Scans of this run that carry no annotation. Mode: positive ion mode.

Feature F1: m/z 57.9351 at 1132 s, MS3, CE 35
[(51.094,100.0), (52.594,97.1), (52.747,93.2), (54.815,90.1), (53.099,90.0), (53.762,86.0), (50.573,74.2)]

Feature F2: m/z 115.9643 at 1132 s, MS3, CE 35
[(89.278,100.0), (79.473,99.8), (53.154,71.0)]

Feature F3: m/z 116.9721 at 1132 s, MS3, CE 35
[(57.935,100.0), (76.186,77.9), (55.561,69.0)]

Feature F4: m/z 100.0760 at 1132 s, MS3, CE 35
[(100.076,100.0), (56.050,47.6), (73.695,26.9)]

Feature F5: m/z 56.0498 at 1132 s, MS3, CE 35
[(52.639,100.0), (53.319,86.8)]

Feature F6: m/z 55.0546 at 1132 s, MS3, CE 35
[(50.900,100.0), (50.143,92.3), (51.505,90.4), (51.585,87.5), (51.066,83.2), (51.510,82.2), (53.275,77.1), (52.548,75.8), (53.418,75.3)]

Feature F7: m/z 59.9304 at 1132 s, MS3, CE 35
[(51.195,100.0), (54.234,96.4), (50.148,95.2), (53.299,88.2), (57.093,74.8)]

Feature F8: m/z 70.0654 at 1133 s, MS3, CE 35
[(70.065,100.0), (63.324,9.2), (54.850,8.4), (60.565,8.3), (56.903,8.2), (50.720,7.3), (67.958,7.0), (56.454,7.0), (54.369,6.8)]

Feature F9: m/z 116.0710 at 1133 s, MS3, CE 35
[(51.725,100.0), (74.162,95.0), (64.561,89.6), (50.559,89.3), (111.994,86.7), (95.821,86.7), (55.104,85.5), (67.414,83.1), (53.754,81.6), (109.222,81.4), (95.834,81.3), (69.195,80.5), (57.485,80.4), (73.787,79.4), (58.828,78.8), (68.802,78.1), (63.049,75.7), (85.082,75.3), (88.968,74.5), (60.932,71.7), (60.076,70.9), (83.071,70.0)]

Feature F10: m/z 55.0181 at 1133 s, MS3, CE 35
[(51.636,100.0)]

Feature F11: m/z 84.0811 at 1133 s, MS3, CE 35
[(84.081,100.0), (56.050,51.8), (55.054,7.5)]

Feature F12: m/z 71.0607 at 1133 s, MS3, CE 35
[(71.061,100.0), (56.037,38.9), (55.029,30.3), (64.878,27.5), (65.264,23.3)]

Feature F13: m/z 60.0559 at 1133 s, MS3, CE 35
[(50.916,100.0)]

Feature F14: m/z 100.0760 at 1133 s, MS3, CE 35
[(100.076,100.0), (56.050,25.7), (55.054,18.7)]

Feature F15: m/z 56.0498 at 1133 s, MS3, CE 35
[(51.296,100.0), (53.633,92.1), (51.871,88.3), (50.782,86.5)]

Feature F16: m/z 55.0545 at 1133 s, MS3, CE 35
[(53.126,100.0), (51.931,80.5)]

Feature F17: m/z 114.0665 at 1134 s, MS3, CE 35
[(112.543,100.0), (55.181,99.0), (71.144,89.0), (66.439,81.3)]

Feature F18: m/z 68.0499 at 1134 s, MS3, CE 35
[(55.576,100.0), (58.084,98.3)]

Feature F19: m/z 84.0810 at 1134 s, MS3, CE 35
[(55.047,100.0), (57.850,97.1), (57.498,91.8), (50.243,89.2), (56.036,87.0), (84.081,86.0), (75.347,84.4), (66.226,84.2), (51.175,83.6), (50.429,83.2), (58.827,82.9), (72.480,82.2), (65.623,81.2), (81.230,81.0), (61.458,79.8), (73.682,79.5), (60.169,76.9), (62.766,75.8), (55.246,72.7)]

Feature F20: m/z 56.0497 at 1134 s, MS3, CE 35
[(52.163,100.0), (50.619,95.1), (53.791,90.6), (54.152,80.0), (52.505,73.7), (50.564,64.8)]

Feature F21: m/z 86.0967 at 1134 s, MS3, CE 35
[(86.097,100.0), (52.016,36.2), (79.543,35.9), (79.161,35.9), (71.702,34.5), (83.908,33.9), (60.413,33.6), (58.636,33.0), (79.277,32.7), (77.672,32.0), (60.269,31.3), (70.266,30.4), (83.595,29.5), (69.668,29.3), (80.811,28.6), (59.955,28.3), (82.577,27.7)]

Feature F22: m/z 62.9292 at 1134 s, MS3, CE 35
[(62.929,100.0), (51.653,41.4)]

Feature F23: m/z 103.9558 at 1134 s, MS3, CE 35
[(93.322,100.0), (57.712,96.4), (74.316,95.9), (69.332,85.9)]

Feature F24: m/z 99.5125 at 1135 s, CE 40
[(57.045,100.0), (95.570,83.5)]

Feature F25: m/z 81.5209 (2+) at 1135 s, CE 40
[(56.965,100.0), (76.515,34.5), (88.023,23.7), (85.521,16.2), (97.029,7.9), (99.531,5.0), (67.510,4.6), (79.018,2.3)]

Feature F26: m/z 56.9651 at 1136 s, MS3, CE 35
[(56.965,100.0)]

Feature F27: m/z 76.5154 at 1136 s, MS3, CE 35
[(61.701,100.0), (50.102,97.3)]

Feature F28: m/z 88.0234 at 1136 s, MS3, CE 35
[(71.249,100.0), (60.323,84.2), (59.588,82.8), (83.705,79.7), (72.680,78.3), (83.834,74.1), (69.313,74.0), (72.427,73.1), (58.912,72.7), (85.773,72.1), (51.608,71.8), (51.599,69.6), (50.792,68.4), (54.055,66.9), (62.698,66.7), (83.926,66.7), (78.459,66.2), (86.485,66.2), (51.001,63.8), (69.014,61.0), (79.943,55.9)]

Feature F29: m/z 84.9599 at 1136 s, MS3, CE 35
[(56.965,100.0), (84.960,21.5)]

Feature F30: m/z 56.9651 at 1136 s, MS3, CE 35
[(56.965,100.0), (52.657,9.3)]

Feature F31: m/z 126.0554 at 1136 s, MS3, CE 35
[(51.208,100.0), (86.869,91.5)]

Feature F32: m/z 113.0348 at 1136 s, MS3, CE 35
[(86.955,100.0), (86.167,83.1), (89.775,82.1)]

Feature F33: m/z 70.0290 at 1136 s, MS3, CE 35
[(52.368,100.0), (70.029,87.1), (51.039,72.3), (65.381,70.2), (52.956,67.7), (55.265,67.4), (62.348,63.8), (51.696,60.8), (52.823,60.4), (63.472,59.4), (61.787,59.0), (64.125,55.3)]

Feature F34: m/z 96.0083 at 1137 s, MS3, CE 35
[(86.997,100.0), (74.241,98.6), (66.574,96.8), (76.278,96.1), (72.641,92.7), (63.552,91.7), (76.921,90.7), (59.333,87.2), (67.201,85.6), (55.833,80.5), (60.097,80.4), (82.732,80.2), (52.366,80.1), (61.381,78.2), (52.739,77.7), (68.807,75.7), (72.724,75.6), (50.975,71.3), (57.065,70.4), (72.079,66.8)]

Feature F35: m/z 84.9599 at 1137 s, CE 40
[(56.965,100.0), (84.960,24.5), (64.094,11.3)]

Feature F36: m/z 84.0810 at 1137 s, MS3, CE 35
[(84.081,100.0), (56.050,62.3), (55.055,8.6), (53.880,4.8), (61.589,4.0)]

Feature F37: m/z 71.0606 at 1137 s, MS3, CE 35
[(71.060,100.0), (55.029,70.2), (56.037,48.9)]

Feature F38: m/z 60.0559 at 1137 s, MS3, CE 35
[(51.455,100.0), (53.611,96.8), (52.078,92.8), (51.315,90.8), (53.062,90.1), (53.746,81.3), (53.050,79.4)]

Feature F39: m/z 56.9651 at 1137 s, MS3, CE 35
[(56.965,100.0), (53.760,19.6), (51.302,19.0), (55.027,18.4)]

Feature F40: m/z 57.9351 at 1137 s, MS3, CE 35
[(57.935,100.0), (54.940,94.8), (54.946,86.2), (52.189,82.8), (52.914,79.3)]

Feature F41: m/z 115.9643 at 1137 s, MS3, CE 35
[(69.347,100.0), (94.308,94.1), (70.426,91.7), (53.784,86.6), (75.467,85.9), (52.894,85.6), (54.228,82.7), (113.391,82.0), (88.035,81.6), (75.067,79.2), (55.559,75.4), (75.546,74.2), (57.201,73.3), (70.066,72.6), (55.716,69.0), (64.041,68.1)]

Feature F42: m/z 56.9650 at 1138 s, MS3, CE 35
[(52.036,100.0)]

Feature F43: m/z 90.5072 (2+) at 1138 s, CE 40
[(56.965,100.0), (85.521,37.5), (57.935,36.5), (60.045,23.8), (115.964,22.5), (97.029,20.0), (72.081,15.3), (116.972,14.5), (133.975,11.2), (97.010,8.5), (76.515,7.7), (74.976,7.5), (94.526,6.2), (88.024,5.7), (139.988,4.7), (178.283,3.9), (108.518,3.6), (74.938,3.1), (110.817,2.9), (171.148,2.8), (77.140,2.7), (53.980,2.5), (53.640,2.4), (51.561,2.3)]

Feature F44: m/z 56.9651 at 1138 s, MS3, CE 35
[(56.965,100.0), (52.920,10.7)]

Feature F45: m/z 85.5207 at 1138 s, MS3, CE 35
[(56.818,100.0), (56.699,91.7)]

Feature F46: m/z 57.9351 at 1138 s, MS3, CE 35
[(56.965,100.0)]

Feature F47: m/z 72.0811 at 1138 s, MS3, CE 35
[(72.081,100.0), (57.058,56.2), (55.055,43.0), (64.874,29.5)]

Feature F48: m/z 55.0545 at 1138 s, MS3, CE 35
[(50.659,100.0), (52.669,90.9), (50.619,85.3)]

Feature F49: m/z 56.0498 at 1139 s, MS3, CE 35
[(51.141,100.0)]

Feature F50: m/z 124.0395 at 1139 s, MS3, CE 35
[(124.040,100.0), (80.050,47.2), (78.034,30.4), (91.505,10.4), (72.345,10.2), (96.046,10.2)]

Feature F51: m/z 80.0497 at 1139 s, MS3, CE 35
[(80.050,100.0), (53.039,20.5), (70.059,5.3)]

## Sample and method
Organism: Homo sapiens
Mass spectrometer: Thermo Fusion Tribrid Orbitrap
Material: feces
Extract: 80% methanol with 0.1% formic acid
Sample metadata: chromatography: Reversed phase; BEH C18 column (2.1 × 100 mm, 1.7 µm particle size; ); treatment: defined diet
Title: Global profiling for human feces
Repository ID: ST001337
